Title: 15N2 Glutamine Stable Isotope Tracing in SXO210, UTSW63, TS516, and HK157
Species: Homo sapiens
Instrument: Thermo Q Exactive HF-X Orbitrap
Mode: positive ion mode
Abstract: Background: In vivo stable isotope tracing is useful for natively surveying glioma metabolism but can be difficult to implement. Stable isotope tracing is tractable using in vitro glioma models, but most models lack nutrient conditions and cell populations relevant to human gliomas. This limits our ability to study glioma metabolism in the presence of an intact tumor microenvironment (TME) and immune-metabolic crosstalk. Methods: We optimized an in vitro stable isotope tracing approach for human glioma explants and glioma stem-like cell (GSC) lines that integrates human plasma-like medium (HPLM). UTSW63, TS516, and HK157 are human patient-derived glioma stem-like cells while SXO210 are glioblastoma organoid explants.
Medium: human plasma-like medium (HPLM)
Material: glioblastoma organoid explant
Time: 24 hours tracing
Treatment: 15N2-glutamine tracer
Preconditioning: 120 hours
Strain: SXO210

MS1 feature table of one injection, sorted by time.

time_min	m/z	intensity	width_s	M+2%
1.14	810.556	8.6e5	12	-
1.14	577.447	8.2e5	5	-
1.14	256.227	7.6e5	7	-
1.14	242.211	7.5e5	18	-
1.14	121.101	6.7e5	7	-
1.14	684.561	6.5e5	12	-
1.14	424.363	6.5e5	7	-
1.14	728.588	6.3e5	10	-
1.14	722.553	6.3e5	10	-
1.14	101.060	6.2e5	6	-
1.14	298.274	5.4e5	6	-
1.14	468.389	4.6e5	14	-
1.14	526.431	4.4e5	10	-
1.14	440.358	4.3e5	8	-
1.16	557.413	1.4e6	10	-
1.16	840.567	1.2e6	12	-
1.16	513.386	1.1e6	9	-
1.16	158.154	1.0e6	7	-
1.16	623.451	9.2e5	12	-
1.16	343.188	9.2e5	7	-
1.16	664.508	8.3e5	15	-
1.16	860.666	7.2e5	12	-
1.16	681.995	6.8e5	11	-
1.16	425.289	4.9e5	6	-
1.16	281.174	4.5e5	17	-
1.17	816.588	1.7e6	16	-
1.17	493.313	1.6e6	8	-
1.17	509.287	1.6e6	6	-
1.17	98.984	1.5e6	16	-
1.17	601.439	1.5e6	9	-
1.17	606.467	1.4e6	11	-
1.17	637.467	1.4e6	14	-
1.17	659.480	1.3e6	10	-
1.17	641.365	1.3e6	11	-
1.17	146.980	1.2e6	9	-
1.17	597.340	1.2e6	6	-
1.17	816.639	1.2e6	5	-
1.17	553.313	1.1e6	10	-
1.17	211.169	1.1e6	9	-
1.17	465.260	1.1e6	15	-
1.17	123.080	1.1e6	15	-
1.17	421.233	1.0e6	8	-
1.17	509.308	1.0e6	8	-
1.17	634.415	9.8e5	17	-
1.17	515.357	9.7e5	10	-
1.17	724.484	9.6e5	15	-
1.17	519.405	9.5e5	11	-
1.17	579.425	8.9e5	16	-
1.17	645.465	8.8e5	7	-
1.17	225.195	8.5e5	6	-
1.17	73.065	8.3e5	10	-
1.17	458.310	8.3e5	20	-
1.17	729.418	8.2e5	7	-
1.17	434.780	8.1e5	12	-
1.17	486.361	7.9e5	16	-
1.17	483.878	7.4e5	11	-
1.17	569.308	7.4e5	9	-
1.17	560.379	6.8e5	8	-
1.17	559.383	6.4e5	11	-
1.17	512.415	6.4e5	8	-
1.17	556.441	6.2e5	11	-
1.17	640.534	4.7e5	7	-
1.17	325.200	4.7e5	17	-
1.17	474.232	4.5e5	6	-
1.17	250.178	3.9e5	8	-
1.19	461.363	1.3e6	10	-
1.19	742.575	1.2e6	21	-
1.19	749.531	1.1e6	19	-
1.19	693.531	9.7e5	10	-
1.19	266.232	8.9e5	10	-
1.19	904.692	8.9e5	12	-
1.19	535.399	8.8e5	10	-
1.19	102.091	7.8e5	9	-
1.19	105.042	7.6e5	25	-
1.19	726.022	7.5e5	8	-
1.19	739.546	7.4e5	20	-
1.19	600.467	6.9e5	10	-
1.19	703.507	6.8e5	11	-
1.19	811.562	6.6e5	11	-
1.19	635.455	6.6e5	14	-
1.19	525.282	6.5e5	10	-
1.19	233.190	6.5e5	8	-
1.19	300.469	5.0e5	20	-
1.19	644.494	4.5e5	12	-
1.21	546.363	1.5e6	14	-
1.21	590.389	1.1e6	16	-
1.21	830.568	1.1e6	14	-
1.21	557.915	8.2e5	11	-
1.21	316.211	8.1e5	14	-
1.21	217.162	7.9e5	16	-
1.21	547.402	4.9e5	9	-
1.21	337.198	4.3e5	8	-
1.23	731.542	1.6e6	19	-
1.23	483.377	1.5e6	9	-
1.23	316.320	1.3e6	17	-
1.23	716.557	1.1e6	25	-
1.23	502.337	1.1e6	21	-
1.23	764.597	9.8e5	19	-
1.23	681.494	9.6e5	11	-
1.23	817.592	9.6e5	16	-
1.23	783.609	8.9e5	25	-
1.23	601.941	8.4e5	8	-
1.23	478.301	8.3e5	14	-
1.23	764.557	8.2e5	10	-
1.23	484.282	7.6e5	22	-
1.23	799.639	7.4e5	16	-
1.23	229.140	6.1e5	8	-
1.23	768.512	5.6e5	10	-
1.23	381.263	3.9e5	12	-
1.23	522.327	3.9e5	12	-
1.25	207.159	1.6e6	14	-
1.25	760.637	1.4e6	22	-
1.25	346.222	8.9e5	11	-
1.25	224.185	8.6e5	15	-
1.25	434.275	8.2e5	14	-
1.25	760.968	7.4e5	14	-
1.25	643.380	7.4e5	14	-
1.25	288.180	6.2e5	14	-
1.25	267.159	6.2e5	20	-
1.25	114.066	5.2e5	23	-
1.25	469.361	4.5e5	10	-
1.25	490.322	4.5e5	12	-
1.25	77.798	3.2e5	9	-
1.27	774.635	1.3e6	7	-
1.27	190.144	1.2e6	20	-
1.27	740.522	1.2e6	19	-
1.27	790.538	9.7e5	20	-
1.27	772.525	9.1e5	21	-
1.27	87.398	8.8e5	7	-
1.27	200.164	8.1e5	15	-
1.27	743.577	7.4e5	12	-
1.27	193.159	7.4e5	17	-
1.27	712.526	7.3e5	14	-
1.27	511.327	6.4e5	14	-
1.27	636.496	5.5e5	12	-
1.27	190.395	5.5e5	15	-
1.27	372.223	5.0e5	11	-
1.29	792.554	1.6e6	23	-
1.29	704.521	1.3e6	25	-
1.29	791.578	1.3e6	11	-
1.29	799.544	1.2e6	20	-
1.29	81.617	1.1e6	10	-
1.29	730.572	1.1e6	10	-
1.29	771.572	9.9e5	11	-
1.29	271.188	7.7e5	15	-
1.29	678.443	7.3e5	15	-
1.29	81.393	7.2e5	12	-
1.29	717.563	6.7e5	10	-
1.29	90.065	5.7e5	15	-
1.29	300.469	4.6e5	42	-
1.29	761.198	4.5e5	17	-
1.29	762.545	4.0e5	20	-
1.29	87.062	4.0e5	6	-
1.31	720.589	1.2e6	20	-
1.31	820.523	6.9e5	14	-
1.31	251.185	6.9e5	17	-
1.31	311.185	6.4e5	16	-
1.31	728.522	6.4e5	17	-
1.31	390.248	5.8e5	10	-
1.31	355.211	5.4e5	18	-
1.31	87.622	4.8e5	20	-
1.31	765.525	4.3e5	16	-
1.33	794.568	1.0e6	21	-
1.33	702.543	7.5e5	20	-
1.33	609.523	6.4e5	19	-
1.33	328.321	6.2e5	12	-
1.33	416.227	5.6e5	15	-
1.34	611.539	1.3e6	23	-
1.34	423.275	9.7e5	11	-
1.34	760.193	9.0e5	16	-
1.34	260.149	8.4e5	18	-
1.34	299.161	8.2e5	15	-
1.34	674.483	8.0e5	18	-
1.34	190.147	7.1e5	20	-
1.34	839.537	6.7e5	15	-
1.34	776.607	6.4e5	16	-
1.34	370.367	6.4e5	16	-
1.34	791.541	6.0e5	20	-
1.34	729.562	5.6e5	10	-
1.34	489.313	4.8e5	19	-
1.34	802.630	4.1e5	8	-
1.34	454.461	3.9e5	8	-
1.34	81.070	3.2e5	12	-
1.36	293.190	1.7e6	15	-
1.36	745.594	1.5e6	21	-
1.36	608.384	1.4e6	17	-
1.36	679.436	1.0e6	28	-
1.36	730.574	9.4e5	12	-
1.36	467.301	8.1e5	14	-
1.36	414.284	6.6e5	21	-
1.36	775.640	5.8e5	23	-
1.36	741.525	5.5e5	20	-
1.36	357.235	3.1e5	9	-
1.38	718.537	1.7e6	22	-
1.38	225.200	1.6e6	8	-
1.38	688.499	1.3e6	25	-
1.38	84.284	1.1e6	8	-
1.38	193.143	7.8e5	9	-
1.38	356.352	6.7e5	21	-
1.38	756.583	5.8e5	25	-
1.38	533.340	5.4e5	19	-
1.38	740.558	5.3e5	16	-
1.40	172.133	1.5e6	10	-
1.40	86.951	9.9e5	7	-
1.40	379.249	7.4e5	16	-
1.40	445.288	6.1e5	23	-
1.40	401.261	5.5e5	20	-
1.40	415.232	5.3e5	17	-
1.40	80.049	4.2e5	15	-
1.42	770.568	1.4e6	12	-
1.42	764.521	1.1e6	21	-
1.42	652.411	1.0e6	12	-
1.42	727.546	8.3e5	24	-
1.42	398.399	7.5e5	14	-
1.42	362.759	6.2e5	20	-
1.42	742.537	5.7e5	18	-
1.42	660.467	5.6e5	22	-
1.42	453.209	4.1e5	15	-
1.42	762.545	2.8e5	11	-
1.44	770.605	1.6e6	14	-
1.44	774.637	1.0e6	12	-
1.44	174.149	7.1e5	16	-
1.44	734.620	5.6e5	12	-
1.44	761.641	4.7e5	5	-
1.44	339.289	4.1e5	15	-
1.44	210.170	3.8e5	8	-
1.46	728.558	1.0e6	25	-
1.46	156.138	7.8e5	10	-
1.46	748.621	6.9e5	11	-
1.46	613.555	4.9e5	23	-
1.46	215.125	4.7e5	11	-
1.46	788.670	4.3e5	19	-
1.46	81.393	2.6e5	7	-
1.46	225.160	2.5e5	6	-
1.48	314.341	8.8e5	19	-
1.48	415.253	7.1e5	14	-
1.48	696.437	6.3e5	16	-
1.48	459.279	5.7e5	14	-
1.48	123.100	4.8e5	12	-
1.48	289.293	4.2e5	10	-
1.48	287.081	4.0e5	5	-
1.48	510.451	3.5e5	18	-
1.48	214.091	2.9e5	12	-
1.48	87.398	2.8e5	9	-
1.50	811.668	1.3e6	28	-
1.50	680.440	3.9e5	17	-
1.50	342.336	3.6e5	10	-
1.51	798.634	6.2e5	20	-
1.51	468.404	4.5e5	27	-
1.53	286.310	7.9e5	6	-
1.53	785.652	7.3e5	25	-
1.53	816.701	5.1e5	17	-
1.53	757.621	5.0e5	19	-
1.53	409.183	4.9e5	22	-
1.53	904.591	4.8e5	28	-
1.53	796.524	3.9e5	12	-
1.53	211.169	3.2e5	8	-
1.55	745.621	1.2e6	29	-
1.55	349.183	5.2e5	9	-
1.55	799.668	3.8e5	22	-
1.55	500.373	3.1e5	15	-
1.55	599.503	2.9e5	17	-
1.55	202.180	2.6e5	12	-
1.57	371.227	1.6e6	15	-
1.57	481.407	7.4e5	17	-
1.57	186.112	5.6e5	14	-
1.57	116.070	3.7e5	15	-
1.57	484.788	2.9e5	15	-
1.57	654.553	2.8e5	8	-
1.59	690.562	8.2e5	33	-
1.59	446.238	7.2e5	14	-
1.59	787.668	6.7e5	12	-
1.59	365.157	5.0e5	17	-
1.59	760.203	3.3e5	9	-
1.61	763.601	1.5e6	16	-
1.61	505.407	1.0e6	16	-
1.61	815.698	8.9e5	25	-
1.61	305.156	8.9e5	11	-
1.61	78.174	8.5e5	15	-
1.61	759.637	8.2e5	16	-
1.61	482.236	5.8e5	25	-
1.61	887.564	4.5e5	19	-
1.61	678.562	3.9e5	14	-
1.61	646.452	3.1e5	20	-
1.61	632.436	2.3e5	9	-
1.63	261.130	1.7e6	12	-
1.63	629.550	1.3e6	24	-
1.63	163.123	1.1e6	14	-
1.63	78.174	6.6e5	5	-
1.63	484.436	6.5e5	23	-
1.63	748.585	5.6e5	18	-
1.63	81.288	5.5e5	26	-
1.63	293.692	3.3e5	8	-
1.63	508.436	2.9e5	12	-
1.65	78.173	9.2e5	16	-
1.65	258.279	8.4e5	17	-
1.65	466.389	5.1e5	19	-
1.65	160.133	5.0e5	22	-
1.65	655.565	4.2e5	28	-
1.65	354.285	3.0e5	6	-
1.65	76.039	2.5e5	9	-
1.67	290.268	9.0e5	22	-
1.67	651.534	8.3e5	19	-
1.67	603.533	7.4e5	22	-
1.67	577.518	6.4e5	19	-
1.67	125.000	5.7e5	10	-
1.67	461.285	3.2e5	7	-
1.67	888.567	2.5e5	15	-
1.67	346.331	2.1e5	18	-
1.68	734.614	7.5e5	32	-
1.68	677.558	6.0e5	22	-
1.68	277.105	5.0e5	18	-
1.68	548.290	3.6e5	12	-
1.68	443.391	2.8e5	16	-
1.70	133.086	5.3e5	20	-
1.72	472.341	1.6e6	24	-
1.72	240.152	9.5e5	16	-
1.72	592.316	2.0e5	11	-
1.72	78.285	1.9e5	11	-
1.72	165.091	1.8e5	5	-
1.74	172.097	8.3e5	16	-
1.74	275.277	8.3e5	17	-
1.74	431.382	6.2e5	20	-
1.74	177.112	3.6e5	15	-
1.74	842.585	3.4e5	25	-
1.74	463.146	2.2e5	15	-
1.76	428.537	7.1e5	19	-
1.76	233.078	5.7e5	11	-
1.76	789.546	4.6e5	27	-
1.76	192.159	4.5e5	14	-
1.76	143.118	4.0e5	12	-
1.76	438.357	3.9e5	27	-
1.76	155.154	3.4e5	26	-
1.76	731.642	2.2e5	6	-
1.76	77.844	2.0e5	19	-
1.78	426.196	6.2e5	24	-
1.78	447.329	5.8e5	18	-
1.78	89.060	4.0e5	12	-
1.78	440.358	3.8e5	25	-
1.78	299.051	3.4e5	15	-
1.78	426.429	3.0e5	8	-
1.80	782.604	5.4e5	25	-
1.80	653.549	3.6e5	23	-
1.82	354.409	1.6e6	32	-
1.82	442.388	1.3e6	18	-
1.82	151.032	9.8e5	11	-
1.82	272.258	8.1e5	11	-
1.82	341.268	5.6e5	17	-
1.82	367.284	5.3e5	11	-
1.82	107.093	4.3e5	28	-
1.82	604.536	3.1e5	23	-
1.82	146.081	2.4e5	12	-
1.84	788.544	1.1e6	18	-
1.84	792.497	8.1e5	26	-
1.84	369.300	6.7e5	22	-
1.84	707.596	6.2e5	31	-
1.84	107.092	6.2e5	22	-
1.84	504.265	5.8e5	15	-
1.84	753.588	5.0e5	30	-
1.84	470.368	3.6e5	11	-
1.85	446.326	1.7e6	19	-
1.85	230.247	1.5e6	18	-
1.85	460.238	6.9e5	11	-
1.85	725.556	6.6e5	23	-
1.85	570.355	6.1e5	17	-
1.85	814.632	5.7e5	12	-
1.85	106.588	5.6e5	20	-
1.85	498.414	5.3e5	24	-
1.85	352.132	4.5e5	8	-
1.85	399.358	4.5e5	18	-
1.85	106.589	3.8e5	25	-
1.85	328.321	2.9e5	10	-
1.85	354.285	2.7e5	10	-
1.85	604.368	2.6e5	10	-
1.87	412.341	1.3e6	23	-
1.87	270.315	9.6e5	22	-
1.87	299.350	8.2e5	18	-
1.87	785.490	7.1e5	17	-
1.87	300.180	6.3e5	16	-
1.87	400.192	4.4e5	23	-
1.87	590.352	3.6e5	10	-
1.87	100.084	3.5e5	22	-
1.87	332.170	3.4e5	15	-
1.87	85.028	3.2e5	11	-
1.87	77.855	2.3e5	19	-
1.89	416.212	6.4e5	14	-
1.89	357.087	4.7e5	10	-
1.89	550.386	4.1e5	19	-
1.89	793.499	3.6e5	11	-
1.89	144.102	3.5e5	11	-
1.89	507.363	3.5e5	23	-
1.89	823.640	3.2e5	11	-
1.89	401.361	2.4e5	10	-
1.89	77.787	1.9e5	8	-
1.91	568.339	8.7e5	18	-
1.91	572.371	6.7e5	22	-
1.91	114.037	6.2e5	10	-
1.93	547.358	5.7e5	16	-
1.95	368.191	6.1e5	8	-
1.95	494.360	5.8e5	19	-
